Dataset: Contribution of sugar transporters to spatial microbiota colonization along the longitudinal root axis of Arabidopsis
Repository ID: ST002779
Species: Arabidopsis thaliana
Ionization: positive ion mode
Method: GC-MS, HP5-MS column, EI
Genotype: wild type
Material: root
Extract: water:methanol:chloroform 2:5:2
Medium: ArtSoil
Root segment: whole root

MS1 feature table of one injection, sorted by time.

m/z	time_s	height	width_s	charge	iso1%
129.042	330	4.0e3	1	-	-
118.052	330	3.8e3	7	-	-
191.007	331	3.0e3	1	-	-
248.997	331	5.6e3	1	-	-
265.028	331	9.9e3	1	1	26
192.992	331	2.9e3	1	-	-
88.060	332	3.6e3	2	-	-
67.057	333	1.1e4	1	1	7
82.080	333	9.1e3	1	-	-
83.088	333	6.9e3	2	-	-
69.072	333	1.1e4	2	-	-
84.096	333	4.2e3	1	-	-
61.013	334	1.6e4	2	-	-
119.080	334	2.5e4	1	1	8
105.056	334	5.0e3	1	-	-
100.024	334	3.3e3	3	-	-
106.054	334	2.9e3	1	-	-
207.039	338	9.2e3	3	1	21
129.042	339	4.6e3	2	-	-
102.075	342	8.8e3	3	-	-
136.057	344	2.8e3	1	-	-
116.057	345	3.5e3	1	-	-
160.085	345	2.1e4	1	1	13
86.062	345	1.9e4	1	1	12
75.107	345	1.2e4	1	-	-
142.073	345	1.2e4	1	-	-
89.039	345	5.6e3	1	-	-
100.060	345	3.4e3	1	-	-
174.100	345	3.3e3	2	-	-
89.046	348	3.0e3	2	-	-
88.060	348	8.1e3	2	-	-
160.108	348	4.7e3	1	-	-
131.070	349	3.8e3	3	-	-
167.080	350	1.8e4	1	-	-
97.050	350	3.9e3	1	-	-
83.034	350	3.4e3	1	-	-
137.033	350	3.4e3	1	-	-
168.080	350	3.3e3	1	-	-
122.010	350	1.3e4	1	1	15
136.029	350	5.9e3	1	-	-
225.050	351	1.8e4	1	-	-
210.035	351	7.0e3	1	-	-
193.018	351	6.2e3	1	1	19
189.028	351	5.7e3	1	-	-
265.062	351	3.1e3	1	-	-
211.028	351	3.0e3	1	-	-
191.009	351	2.1e4	1	-	-
279.081	351	1.1e4	1	1	27
131.042	351	1.0e4	7	-	-
247.017	351	8.5e3	1	-	-
263.048	351	5.7e3	1	1	28
133.020	351	5.5e3	1	-	-
192.009	351	4.3e3	1	-	-
133.050	351	4.0e3	1	-	-
226.051	351	3.6e3	1	-	-
176.994	351	3.0e3	1	-	-
154.037	352	5.0e3	1	-	-
131.069	355	3.6e3	3	-	-
147.179	356	4.1e3	6	-	-
83.052	356	3.2e3	1	-	-
295.112	358	3.5e3	2	-	-
208.040	358	3.3e3	3	-	-
174.064	358	1.8e4	1	1	12
74.020	358	5.1e3	2	-	-
89.045	358	3.9e3	2	-	-
72.054	359	6.5e3	1	-	-
151.061	361	6.3e3	1	1	19
71.088	361	4.4e3	2	-	-
85.104	361	2.7e3	2	1	8
133.049	363	5.7e3	2	-	-
115.007	363	3.2e3	2	-	-
279.081	363	2.3e4	1	1	30
210.035	363	1.7e4	1	-	-
247.017	363	1.6e4	1	1	27
263.049	363	1.1e4	1	1	26
189.028	363	1.0e4	1	-	-
133.020	363	9.4e3	2	-	-
176.993	363	7.2e3	1	1	21
265.059	363	6.5e3	1	1	28
211.030	363	5.6e3	1	-	-
117.023	363	4.7e3	1	-	-
203.044	363	3.6e3	1	1	19
119.002	363	3.5e3	1	-	-
162.977	363	3.4e3	1	-	-
205.058	363	3.3e3	1	-	-
164.990	363	2.8e3	1	-	-
131.038	363	1.3e4	2	-	-
131.071	364	1.5e4	2	-	-
100.024	364	4.0e3	2	-	-
72.041	364	2.0e4	2	-	-
64.014	364	1.3e4	2	-	-
60.027	364	1.2e4	2	-	-
63.008	364	1.2e4	2	-	-
187.096	364	1.1e4	1	1	16
118.052	364	8.3e3	1	-	-
88.060	364	5.8e3	2	-	-
132.068	364	4.8e3	2	-	-
104.019	364	4.4e3	1	-	-
88.022	364	4.3e3	2	-	-
91.037	364	3.9e3	1	-	-
88.037	366	2.1e4	1	-	-
150.058	366	1.6e4	1	-	-
129.041	366	1.5e4	1	-	-
193.096	366	1.3e4	1	1	15
101.045	366	1.3e4	1	-	-
66.523	366	1.0e4	1	-	-
151.048	366	9.7e3	1	-	-
203.062	366	8.8e3	1	-	-
103.007	366	8.8e3	1	-	-
67.020	366	7.9e3	1	-	-
135.045	366	6.3e3	1	-	-
105.020	366	3.9e3	2	-	-
102.047	366	3.8e3	1	-	-
71.033	366	3.8e3	2	-	-
61.013	366	1.5e4	2	-	-
175.066	366	1.4e4	1	1	17
75.107	366	1.4e4	1	-	-
115.008	366	1.1e4	1	-	-
87.029	366	4.7e3	1	-	-
70.025	366	4.6e3	1	-	-
88.537	366	3.9e3	1	-	-
74.974	366	3.4e3	2	-	-
91.059	366	3.2e3	1	-	-
89.038	366	2.9e3	1	-	-
86.975	366	2.9e3	1	-	-
94.019	366	2.7e3	1	-	-
173.105	367	5.5e3	2	-	-
143.056	367	4.0e3	2	1	15
115.061	368	2.4e4	1	1	12
168.070	368	8.8e3	1	1	10
108.028	368	6.2e3	1	-	-
135.050	368	5.6e3	2	-	-
77.104	368	4.0e3	23	-	-
242.090	368	3.6e3	1	-	-
118.053	368	4.9e3	1	-	-
153.053	368	9.5e3	1	1	16
221.091	370	6.6e3	1	1	24
131.053	372	1.3e4	1	-	-
129.041	372	6.6e3	2	-	-
81.071	372	3.6e3	2	-	-
132.062	372	3.4e3	1	-	-
79.125	372	4.7e3	6	-	-
105.036	374	3.2e3	1	-	-
66.023	375	1.4e4	2	-	-
133.049	375	8.9e3	1	-	-
150.058	375	3.7e3	2	-	-
177.082	376	1.4e4	1	1	21
131.040	376	9.6e3	14	-	-
205.077	376	8.5e3	1	1	15
161.086	376	5.8e3	1	-	-
237.055	376	6.7e3	1	-	-
281.114	376	6.1e3	2	1	25
209.030	376	5.6e3	1	-	-
207.039	376	2.0e4	1	1	20
193.017	376	6.2e3	1	-	-
69.071	376	3.6e3	3	-	-
131.069	379	3.7e3	2	-	-
147.179	382	4.1e3	7	-	-
79.125	382	4.5e3	117	-	-
156.088	383	3.3e3	2	1	19
154.037	383	7.1e3	1	1	17
146.073	383	3.0e3	1	-	-
71.063	384	9.9e3	1	-	-
110.025	384	8.5e3	2	-	-
69.042	384	3.8e3	1	-	-
128.086	384	7.3e3	2	-	-
217.079	384	6.8e3	1	-	-
100.090	384	3.1e3	1	-	-
170.029	385	6.2e3	1	1	16
173.104	387	1.1e4	1	1	15
117.076	387	8.6e3	1	-	-
155.092	387	7.4e3	1	-	-
115.060	387	4.7e3	1	-	-
144.100	387	4.1e3	1	-	-
81.072	387	3.2e3	2	-	-
154.036	387	1.3e4	1	1	10
147.179	389	3.8e3	4	-	-
201.137	390	4.1e3	2	1	20
113.099	390	9.4e3	1	1	7
95.088	390	4.3e3	1	-	-
71.087	391	4.9e3	1	-	-
136.054	392	4.2e3	2	1	9
105.037	392	1.6e4	2	1	10
187.157	393	7.3e3	1	-	-
103.059	393	5.1e3	1	-	-
244.051	394	2.2e4	1	1	17
151.045	394	1.3e4	1	-	-
152.002	394	3.5e3	1	-	-
274.062	394	3.2e3	1	-	-
152.044	394	2.7e3	1	-	-
190.113	394	5.3e3	2	-	-
100.060	394	3.1e3	2	-	-
67.056	394	2.7e3	2	-	-
204.094	395	1.5e4	1	1	20
75.107	400	4.7e3	3	-	-
102.076	405	2.0e4	2	-	-
83.088	405	1.1e4	1	1	12
139.140	405	1.0e4	1	-	-
155.020	405	9.2e3	1	1	15
240.039	405	8.2e3	1	1	18
225.066	405	7.0e3	1	1	20
332.088	405	4.8e3	1	1	25
67.056	405	4.7e3	1	-	-
105.022	405	4.4e3	2	-	-
278.115	405	4.4e3	2	-	-
81.071	405	4.3e3	1	-	-
69.071	405	4.0e3	2	-	-
126.095	405	4.0e3	1	1	16
96.087	405	3.9e3	1	-	-
122.102	405	3.6e3	2	-	-
221.092	405	3.4e3	1	1	19
204.095	405	3.3e3	2	-	-
88.022	405	3.3e3	1	-	-
111.108	405	2.9e3	1	-	-
95.085	405	2.8e3	2	-	-
97.092	405	1.3e4	1	1	9
154.127	405	1.1e4	1	1	15
124.116	405	8.4e3	1	-	-
82.069	405	7.9e3	1	-	-
169.152	405	6.9e3	1	1	13
147.179	405	3.8e3	14	-	-
94.068	405	3.5e3	1	-	-
87.070	405	3.2e3	1	-	-
122.100	405	2.9e3	2	-	-
325.125	408	1.5e4	1	1	32
265.029	408	9.4e3	1	1	28
207.039	408	8.2e3	2	1	17
248.997	408	5.7e3	2	1	29
191.008	408	3.0e3	2	1	19
193.013	408	2.8e3	1	-	-
228.075	409	2.9e3	1	-	-
139.140	409	1.0e4	1	1	15
81.071	409	4.3e3	2	-	-
126.095	409	4.3e3	1	-	-
94.069	409	3.3e3	1	-	-
111.108	409	2.7e3	1	-	-
97.093	409	1.2e4	1	1	9
83.088	409	1.2e4	1	1	8
154.128	409	1.1e4	1	1	12
82.069	409	8.9e3	1	-	-
124.117	409	8.3e3	1	1	12
169.151	409	6.4e3	1	-	-
67.056	409	4.9e3	1	-	-
69.071	409	4.4e3	2	-	-
96.088	409	3.8e3	1	-	-
87.071	409	3.3e3	1	-	-
100.042	410	3.7e3	2	-	-
115.065	410	3.0e3	2	-	-
156.053	413	3.2e3	2	-	-
66.023	413	7.4e3	2	-	-
190.090	413	4.6e3	1	-	-
175.067	413	4.2e3	1	-	-
133.019	414	5.0e3	1	-	-
145.073	414	3.5e3	1	-	-
125.046	415	5.9e3	1	-	-
169.038	415	3.4e3	1	-	-
221.092	415	2.7e3	2	1	25
110.025	416	6.9e3	2	1	6
225.067	416	4.0e3	2	1	24
147.179	417	3.6e3	4	-	-
152.058	418	1.1e4	1	1	14
167.081	418	3.2e3	2	1	21
76.030	421	2.2e4	2	-	-
176.048	421	6.1e3	1	-	-
60.003	421	4.8e3	2	-	-
147.446	421	4.0e3	1	-	-
104.006	421	3.5e3	2	-	-
60.034	421	2.5e4	1	-	-
66.023	421	2.4e4	2	-	-
130.061	421	2.3e4	1	-	-
117.054	421	2.2e4	1	-	-
103.006	421	1.9e4	1	-	-
70.024	421	1.7e4	1	-	-
88.031	421	1.7e4	1	-	-
188.062	421	1.4e4	1	-	-
104.053	421	1.4e4	1	-	-
118.033	421	1.3e4	1	-	-
105.026	421	1.3e4	1	-	-
175.056	421	1.2e4	1	-	-
164.083	421	1.2e4	1	-	-
71.033	421	1.0e4	2	-	-
116.021	421	9.0e3	1	-	-
113.027	421	8.4e3	1	-	-
158.015	421	8.1e3	1	-	-
136.049	421	7.7e3	1	-	-
120.038	421	6.7e3	1	-	-
143.998	421	6.1e3	1	1	16
86.975	421	5.5e3	2	-	-
99.020	421	5.0e3	2	-	-
121.029	421	4.8e3	2	-	-
87.007	421	4.3e3	1	-	-
147.417	421	4.3e3	1	-	-
236.250	421	4.2e3	1	-	-
165.069	421	4.2e3	1	-	-
129.982	421	4.1e3	1	-	-
66.523	421	3.9e3	2	-	-
189.073	421	3.8e3	2	-	-
144.071	421	3.7e3	1	-	-
147.480	421	3.4e3	1	-	-
67.020	421	2.8e3	2	-	-
192.995	422	5.4e3	2	-	-
177.081	422	4.2e3	1	-	-
219.095	422	3.6e3	1	-	-
250.980	422	1.6e4	1	1	27
339.050	422	1.5e4	1	1	32
323.018	422	1.1e4	1	1	35
248.997	422	1.1e4	1	-	-
270.004	422	9.0e3	1	-	-
153.997	422	8.3e3	1	2	32
191.008	422	8.0e3	2	-	-
359.079	422	5.6e3	1	-	-
252.986	422	5.5e3	1	-	-
285.019	422	5.5e3	1	1	27
222.945	422	5.2e3	2	-	-
325.027	422	5.1e3	1	1	24
236.963	422	4.1e3	1	-	-
270.998	422	3.8e3	2	-	-
265.029	422	3.6e3	2	-	-
281.060	422	3.5e3	2	-	-
249.997	422	3.1e3	1	-	-
268.152	422	2.8e3	1	-	-
155.057	422	8.5e3	1	-	-
178.985	422	2.9e3	2	-	-
142.073	423	1.9e4	2	1	13
207.039	423	8.5e3	2	1	22
113.087	423	4.9e3	2	-	-
157.097	423	2.7e3	2	-	-
131.087	423	3.0e3	1	-	-
262.156	424	3.3e3	2	-	-
129.075	425	3.1e3	2	-	-
71.051	425	8.3e3	1	-	-
101.045	425	4.5e3	1	-	-
129.077	425	2.8e3	2	-	-
111.071	426	3.1e3	2	-	-
117.074	427	3.5e3	1	-	-
91.056	429	3.0e3	2	-	-
86.099	429	2.4e4	1	1	7
152.057	429	5.2e3	2	1	18
355.082	430	2.0e4	1	1	37
267.008	430	1.7e4	1	-	-
268.008	430	4.2e3	1	-	-
269.004	430	3.4e3	1	-	-
85.043	430	4.0e3	6	-	-
117.075	433	4.1e3	1	-	-
147.179	433	4.0e3	20	-	-
191.099	433	5.0e3	1	-	-
157.074	434	6.4e3	1	1	13
131.047	436	6.7e3	1	-	-
187.121	436	1.2e4	1	1	14
117.041	436	1.1e4	1	-	-
129.042	436	3.2e3	2	-	-
267.008	438	1.0e4	2	-	-
355.082	438	1.1e4	1	1	37
268.008	438	2.9e3	1	-	-
106.068	441	1.1e4	1	1	13
195.114	441	7.1e3	1	1	20
178.074	441	5.5e3	1	-	-
82.533	441	4.7e3	1	-	-
150.070	441	3.1e3	1	-	-
149.066	441	1.2e4	1	-	-
179.079	441	3.1e3	1	-	-
70.068	443	1.1e4	2	1	7
207.039	444	2.1e4	1	1	20
86.099	444	1.4e4	1	1	8
284.058	444	1.0e4	1	-	-
191.008	444	7.7e3	1	-	-
251.004	444	6.8e3	1	1	23
249.996	444	6.4e3	1	-	-
133.049	444	4.1e3	1	-	-
150.060	444	3.7e3	2	-	-
117.024	444	3.6e3	1	-	-
285.056	444	3.2e3	1	1	23
353.101	444	2.9e3	1	1	36
299.075	444	2.8e3	2	-	-
248.997	444	2.4e4	1	-	-
131.041	444	9.7e3	14	-	-
69.071	444	5.5e3	3	-	-
205.026	444	3.8e3	2	-	-
187.158	444	3.3e3	1	-	-
67.056	445	6.7e3	2	-	-
109.105	445	5.6e3	1	-	-
82.080	445	3.2e3	2	-	-
97.104	445	6.4e3	1	1	11
355.082	445	3.9e3	1	-	-
68.064	445	3.6e3	1	-	-
133.018	446	1.4e4	1	-	-
115.007	446	4.3e3	1	1	16
212.036	446	3.8e3	2	-	-
119.002	446	3.6e3	1	-	-
136.988	446	3.1e3	2	-	-
211.036	447	2.3e4	2	-	-
256.080	447	1.8e4	1	1	18
195.012	447	1.6e4	1	1	16
134.999	447	1.4e4	1	-	-
98.010	447	1.2e4	1	-	-
89.044	447	6.2e3	1	-	-
135.046	447	4.5e3	2	-	-
120.987	447	3.9e3	2	-	-
136.992	447	2.8e3	1	-	-
117.076	448	3.8e3	1	-	-
